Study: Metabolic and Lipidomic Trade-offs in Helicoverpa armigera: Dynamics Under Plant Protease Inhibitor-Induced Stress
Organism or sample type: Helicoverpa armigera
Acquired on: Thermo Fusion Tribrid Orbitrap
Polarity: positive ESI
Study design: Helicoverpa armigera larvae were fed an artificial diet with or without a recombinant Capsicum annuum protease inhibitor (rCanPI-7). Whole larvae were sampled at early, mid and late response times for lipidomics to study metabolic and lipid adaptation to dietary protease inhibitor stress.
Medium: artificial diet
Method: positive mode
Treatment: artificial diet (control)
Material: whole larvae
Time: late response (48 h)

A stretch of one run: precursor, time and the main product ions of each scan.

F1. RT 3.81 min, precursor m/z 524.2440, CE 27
dominant | 104.1064	184.0720	185.0755
intermediate | 105.1097	186.0762	463.2163	506.3474

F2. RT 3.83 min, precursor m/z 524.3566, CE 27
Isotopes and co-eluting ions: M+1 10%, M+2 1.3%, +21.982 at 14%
dominant | 184.0720	185.0754
intermediate | 104.1063	105.1096	186.0762	463.2161	506.3472	524.3577

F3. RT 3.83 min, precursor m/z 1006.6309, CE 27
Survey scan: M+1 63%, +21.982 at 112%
dominant | 184.0719	522.3514
intermediate | 104.1063	504.3408

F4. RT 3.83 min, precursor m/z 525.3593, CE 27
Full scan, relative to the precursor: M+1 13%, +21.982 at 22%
dominant | 104.1063	184.0719	185.0754	186.0762
intermediate | 105.1096	187.0796	340.2899	464.2192	507.3496	525.3600
minor | 86.0959

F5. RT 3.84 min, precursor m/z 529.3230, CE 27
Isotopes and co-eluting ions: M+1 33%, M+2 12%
dominant | 133.1002
intermediate | 79.1086	112.1446	122.8875	149.0947	151.9230	153.0896	171.1001	189.1106	260.0956	407.2271	407.2589

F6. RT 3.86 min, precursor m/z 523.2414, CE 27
dominant | 184.0721
intermediate | 104.1064	185.0754	505.3449
minor | 105.1097

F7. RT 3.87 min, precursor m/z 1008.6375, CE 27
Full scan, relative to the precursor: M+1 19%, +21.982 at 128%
dominant | 184.0720
intermediate | 104.1062	185.0753	409.2260	504.3409	522.3517	523.2416	523.3544	524.2462	524.3584	778.9238
minor | 320.0934	337.2645	656.5348	998.0972

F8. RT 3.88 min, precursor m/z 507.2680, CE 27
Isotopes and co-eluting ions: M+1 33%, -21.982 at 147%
dominant | 507.2677
minor | 359.1800

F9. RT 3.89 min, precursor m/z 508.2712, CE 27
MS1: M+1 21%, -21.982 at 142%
dominant | 508.2712
minor | 184.0721	336.3235	360.1836	367.2822

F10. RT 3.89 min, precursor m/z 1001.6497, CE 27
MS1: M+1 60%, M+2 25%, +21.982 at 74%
dominant | 184.0719	522.3514
intermediate | 104.1063	504.3413

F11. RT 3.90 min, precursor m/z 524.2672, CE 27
dominant | 184.0720	185.0755
intermediate | 104.1064	105.1097	186.0763	463.2163	506.3474	524.2680
minor | 339.2867

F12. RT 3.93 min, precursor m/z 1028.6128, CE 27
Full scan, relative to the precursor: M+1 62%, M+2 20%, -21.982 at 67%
dominant | 104.1063	485.2599	544.3329
intermediate | 146.9807	339.2861
minor | 86.0958

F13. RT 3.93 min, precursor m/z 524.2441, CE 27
dominant | 184.0720	185.0755
intermediate | 104.1063	105.1097	186.0763	463.2161	506.3473
minor | 339.2867

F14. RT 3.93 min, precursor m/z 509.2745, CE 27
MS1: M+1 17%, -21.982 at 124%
dominant | 509.2741
minor | 142.9061	165.7926	166.9347	203.8912	251.1597	299.3712	304.8913	337.3260	407.9687	453.2116	506.8517

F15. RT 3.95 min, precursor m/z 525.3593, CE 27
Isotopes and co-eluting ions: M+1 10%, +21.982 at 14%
dominant | 184.0719	185.0755	186.0763
intermediate | 104.1063	105.1097	167.9785	187.0798	340.2902	464.2195	507.3493	525.3604

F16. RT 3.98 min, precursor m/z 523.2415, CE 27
dominant | 184.0721
intermediate | 104.1064	185.0754	505.3449
minor | 523.2422

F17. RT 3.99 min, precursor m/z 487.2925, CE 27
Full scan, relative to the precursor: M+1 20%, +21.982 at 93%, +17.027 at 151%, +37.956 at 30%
dominant | 133.1003	134.1036
intermediate | 135.1068	149.0951	319.1070	375.1692
minor | 91.0538

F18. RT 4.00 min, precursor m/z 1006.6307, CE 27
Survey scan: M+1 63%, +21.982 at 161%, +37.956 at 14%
dominant | 184.0719	522.3522
intermediate | 104.1064	504.3424
minor | 407.9429	552.4930

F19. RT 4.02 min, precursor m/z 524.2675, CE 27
dominant | 184.0720	185.0755
intermediate | 104.1063	105.1097	186.0763	339.2868	463.2159	506.3472	524.2706

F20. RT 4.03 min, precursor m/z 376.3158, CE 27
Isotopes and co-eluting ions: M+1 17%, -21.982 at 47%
dominant | 376.3156
minor | 173.4973

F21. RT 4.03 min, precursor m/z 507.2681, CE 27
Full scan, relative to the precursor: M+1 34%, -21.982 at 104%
dominant | 507.2679
minor | 359.1802

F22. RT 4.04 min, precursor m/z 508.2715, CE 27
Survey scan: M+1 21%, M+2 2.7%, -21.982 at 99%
dominant | 508.2714
minor | 359.1802	360.1833

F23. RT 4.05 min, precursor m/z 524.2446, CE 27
dominant | 184.0720	185.0755
intermediate | 104.1063	105.1096	186.0762	339.2868	463.2160	506.3474	524.2440

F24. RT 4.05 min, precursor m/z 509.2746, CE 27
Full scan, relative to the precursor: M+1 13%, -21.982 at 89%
dominant | 509.2743
minor | 337.3256	360.1840	361.1858	406.7779	453.2126

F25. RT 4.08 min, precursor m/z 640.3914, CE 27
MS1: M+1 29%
dominant | 156.1121
intermediate | 111.0911	293.2091

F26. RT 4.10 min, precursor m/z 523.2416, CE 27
dominant | 184.0721
intermediate | 104.1064	185.0755	505.3447	523.2421
minor | 105.1097

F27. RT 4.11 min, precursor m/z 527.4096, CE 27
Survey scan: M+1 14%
dominant | 256.2615	257.2650	527.4098
intermediate | 89.0592	133.0850
minor | 90.0625	134.0883	165.0897	177.1109	178.1140	197.0793	274.2715	297.1675	298.1707	327.1987	328.2024	406.9540	407.2812	446.1887

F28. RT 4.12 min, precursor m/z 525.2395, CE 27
dominant | 184.0720	185.0755	186.0763	525.2449
intermediate | 104.1064	105.1096	187.0802	340.2896	464.2196	507.3500
minor | 148.8371	148.8484	167.9786

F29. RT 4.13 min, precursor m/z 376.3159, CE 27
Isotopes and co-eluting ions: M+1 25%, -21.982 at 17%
dominant | 376.3157
minor | 173.5005

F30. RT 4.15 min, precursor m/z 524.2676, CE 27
dominant | 184.0721	185.0755
intermediate | 104.1064	105.1097	186.0764	339.2868	463.2164	506.3474	524.2720

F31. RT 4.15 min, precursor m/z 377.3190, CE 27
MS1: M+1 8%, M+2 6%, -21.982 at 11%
dominant | 377.3191
minor | 84.0800	89.0591	92.1201	115.0859	148.8270	148.8369	148.8488	148.8596	159.8771	290.9582

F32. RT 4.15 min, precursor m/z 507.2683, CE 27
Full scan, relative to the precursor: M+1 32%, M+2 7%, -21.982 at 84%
dominant | 507.2678
minor | 359.1803

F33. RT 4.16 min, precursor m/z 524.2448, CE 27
dominant | 184.0720	185.0755
intermediate | 104.1063	105.1096	186.0762	339.2866	463.2161	506.3474	524.2437
minor | 167.9785

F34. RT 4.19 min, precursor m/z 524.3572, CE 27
dominant | 184.0719	185.0755
intermediate | 104.1063	105.1097	186.0762	339.2865	463.2161	506.3473	524.3575

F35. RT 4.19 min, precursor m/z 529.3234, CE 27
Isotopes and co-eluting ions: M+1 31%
dominant | 133.1003
intermediate | 103.0608	149.0948	153.0897	171.1001	189.1104	197.7954	408.3357

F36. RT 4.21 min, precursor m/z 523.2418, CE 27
dominant | 184.0721
intermediate | 104.1064	185.0755	505.3447	523.2420

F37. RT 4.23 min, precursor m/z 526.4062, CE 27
dominant | 89.0592	133.0850	256.2614	327.1988	526.4066
intermediate | 177.1109	239.1468	283.1728	297.1671
minor | 197.0792	221.1364	341.3020

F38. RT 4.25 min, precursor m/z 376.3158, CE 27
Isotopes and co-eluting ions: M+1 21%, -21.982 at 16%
dominant | 376.3157
minor | 173.4987

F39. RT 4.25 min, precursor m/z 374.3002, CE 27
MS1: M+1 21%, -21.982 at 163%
dominant | 374.3000
minor | 173.4963

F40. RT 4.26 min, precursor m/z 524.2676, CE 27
dominant | 184.0720	185.0755
intermediate | 104.1064	105.1096	186.0762	339.2869	463.2162	506.3479	524.2680
